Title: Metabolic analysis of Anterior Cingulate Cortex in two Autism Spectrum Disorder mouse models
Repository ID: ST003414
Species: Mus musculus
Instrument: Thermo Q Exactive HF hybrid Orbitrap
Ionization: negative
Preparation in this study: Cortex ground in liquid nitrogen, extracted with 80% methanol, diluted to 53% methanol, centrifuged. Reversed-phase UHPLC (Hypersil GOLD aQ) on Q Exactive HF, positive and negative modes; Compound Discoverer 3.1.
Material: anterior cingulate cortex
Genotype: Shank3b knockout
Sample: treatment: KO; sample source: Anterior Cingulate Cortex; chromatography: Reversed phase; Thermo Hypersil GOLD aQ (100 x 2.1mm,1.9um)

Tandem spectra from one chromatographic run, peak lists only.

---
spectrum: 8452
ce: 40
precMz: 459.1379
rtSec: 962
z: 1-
data:
  52.993: 192
  54.960: 166
  62.961: 211
  149.121: 176
  152.996: 266
  156.876: 200
  423.112: 212
  459.137: 1000

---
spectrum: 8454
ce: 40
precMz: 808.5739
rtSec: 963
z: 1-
data:
  77.921: 44
  78.959: 379
  125.001: 169
  255.234: 1000
  263.004: 42
  334.666: 43
  419.258: 174
  526.051: 50
  647.471: 60
  673.478: 195

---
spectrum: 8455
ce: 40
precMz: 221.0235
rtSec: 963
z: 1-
data:
  89.003: 89
  91.081: 33
  203.014: 44
  221.024: 1000

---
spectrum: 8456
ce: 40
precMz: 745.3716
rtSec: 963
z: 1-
data:
  78.959: 319
  152.995: 223
  302.278: 458
  395.929: 114
  441.124: 151
  501.093: 490
  625.947: 142
  685.351: 1000
  706.597: 126

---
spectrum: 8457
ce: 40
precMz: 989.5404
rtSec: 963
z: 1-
data:
  159.069: 73
  302.282: 190
  501.093: 1000
  511.396: 76
  727.304: 240
  745.314: 311
  751.786: 75
  796.174: 74
  971.514: 141

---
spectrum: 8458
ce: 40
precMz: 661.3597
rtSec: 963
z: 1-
data:
  202.988: 483
  302.274: 1000
  302.314: 938
  584.579: 549
  584.688: 497

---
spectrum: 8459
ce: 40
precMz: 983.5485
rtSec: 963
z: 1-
data:
  78.888: 97
  115.921: 1000
  130.945: 348
  302.286: 179

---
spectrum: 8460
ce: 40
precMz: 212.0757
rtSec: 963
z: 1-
data:
  52.989: 251
  65.912: 271
  100.101: 255
  101.134: 228
  126.158: 268
  127.170: 292
  136.833: 297
  137.155: 293
  147.841: 240
  212.076: 1000

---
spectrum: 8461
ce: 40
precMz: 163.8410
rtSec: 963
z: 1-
data:
  75.995: 156
  104.094: 137
  118.925: 199
  119.925: 203
  129.910: 165
  144.033: 540
  163.841: 1000

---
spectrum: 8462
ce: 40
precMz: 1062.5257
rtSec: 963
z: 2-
data:
  161.462: 288
  286.506: 304
  290.089: 1000
  573.132: 357
  574.137: 466
  575.141: 351
  728.307: 453
  916.963: 475
  917.474: 758
  917.965: 363
  1049.511: 369
  1543.841: 409
  1544.855: 865

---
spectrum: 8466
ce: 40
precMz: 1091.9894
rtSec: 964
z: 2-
data:
  160.034: 68
  182.857: 67
  227.372: 64
  277.122: 68
  290.087: 558
  368.385: 75
  567.710: 85
  909.383: 74
  918.584: 73
  1091.990: 1000
  1892.869: 145
  1893.862: 194
  1894.885: 80

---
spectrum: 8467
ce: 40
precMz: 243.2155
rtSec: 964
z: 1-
data:
  78.078: 60
  93.953: 66
  141.929: 208
  142.926: 445
  227.185: 84
  243.216: 1000

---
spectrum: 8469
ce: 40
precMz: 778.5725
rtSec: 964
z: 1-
data:
  78.959: 335
  129.912: 91
  255.234: 1000
  302.280: 97
  331.265: 749
  353.873: 98
  473.862: 95
  659.389: 101
  718.538: 239
  778.571: 171

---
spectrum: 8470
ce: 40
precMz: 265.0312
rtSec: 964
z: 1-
data:
  59.014: 154
  79.100: 119
  96.960: 272
  131.015: 187
  133.010: 1000
  221.024: 226
  249.096: 220
  265.031: 177

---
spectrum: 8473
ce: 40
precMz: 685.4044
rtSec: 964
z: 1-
data:
  210.957: 85
  270.925: 25
  363.150: 331
  365.128: 70
  381.160: 1000
  381.218: 24
  423.117: 47
  441.127: 44
  459.138: 24
  609.347: 22
  625.382: 550

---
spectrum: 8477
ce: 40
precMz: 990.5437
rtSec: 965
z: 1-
data:
  115.922: 193
  150.044: 154
  168.117: 193
  172.956: 181
  302.286: 235
  501.095: 964
  502.097: 1000
  521.665: 189
  728.311: 293
  746.313: 497

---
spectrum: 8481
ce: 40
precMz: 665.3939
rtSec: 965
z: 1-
data:
  206.217: 672
  436.003: 638
  478.569: 681
  489.536: 827
  651.382: 964
  665.391: 1000

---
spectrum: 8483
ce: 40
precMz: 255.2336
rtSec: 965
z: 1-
data:
  116.929: 8
  255.234: 1000

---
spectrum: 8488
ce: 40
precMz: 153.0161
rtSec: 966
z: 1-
data:
  78.959: 61
  133.010: 1000
  134.009: 50
  153.016: 195

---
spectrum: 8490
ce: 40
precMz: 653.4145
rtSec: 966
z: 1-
data:
  302.281: 245
  320.925: 241
  358.956: 239
  409.189: 1000
  492.957: 249
  653.406: 490

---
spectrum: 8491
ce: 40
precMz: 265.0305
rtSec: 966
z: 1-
data:
  67.998: 171
  96.960: 308
  104.937: 159
  133.009: 1000
  214.847: 159
  221.023: 380
  265.032: 366

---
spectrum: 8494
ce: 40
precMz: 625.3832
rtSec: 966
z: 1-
data:
  210.956: 66
  363.150: 334
  365.128: 88
  381.160: 1000
  625.382: 208

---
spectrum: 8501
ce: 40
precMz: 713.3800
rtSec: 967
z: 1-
data:
  59.715: 324
  123.598: 336
  129.288: 323
  176.676: 302
  238.554: 306
  410.496: 322
  713.374: 1000

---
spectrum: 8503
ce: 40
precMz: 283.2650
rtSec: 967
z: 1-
data:
  212.529: 10
  283.265: 1000

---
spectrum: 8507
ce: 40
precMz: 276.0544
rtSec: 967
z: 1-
data:
  100.882: 213
  130.017: 588
  131.014: 1000
  164.861: 241
  183.134: 251
  232.048: 305
  242.283: 225
  276.056: 367

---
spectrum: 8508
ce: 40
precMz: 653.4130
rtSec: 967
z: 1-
data:
  52.080: 179
  79.875: 189
  302.279: 455
  409.194: 1000
  653.411: 581

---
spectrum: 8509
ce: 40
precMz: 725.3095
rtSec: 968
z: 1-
data:
  226.799: 755
  257.974: 937
  318.837: 797
  561.445: 1000
  719.935: 910

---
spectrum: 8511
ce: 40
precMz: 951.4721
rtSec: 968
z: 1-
data:
  78.959: 1000
  250.914: 473
  264.005: 444
  267.056: 487
  517.708: 484
  657.403: 523
  688.264: 461
  951.474: 942

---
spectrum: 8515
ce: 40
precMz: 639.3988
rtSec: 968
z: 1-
data:
  224.971: 26
  363.150: 314
  377.167: 22
  379.144: 57
  381.162: 28
  395.176: 1000
  623.367: 22
  639.399: 292

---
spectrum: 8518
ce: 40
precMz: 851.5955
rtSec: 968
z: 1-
data:
  76.893: 92
  101.140: 124
  215.112: 86
  363.146: 205
  591.342: 191
  607.372: 1000
  851.598: 483
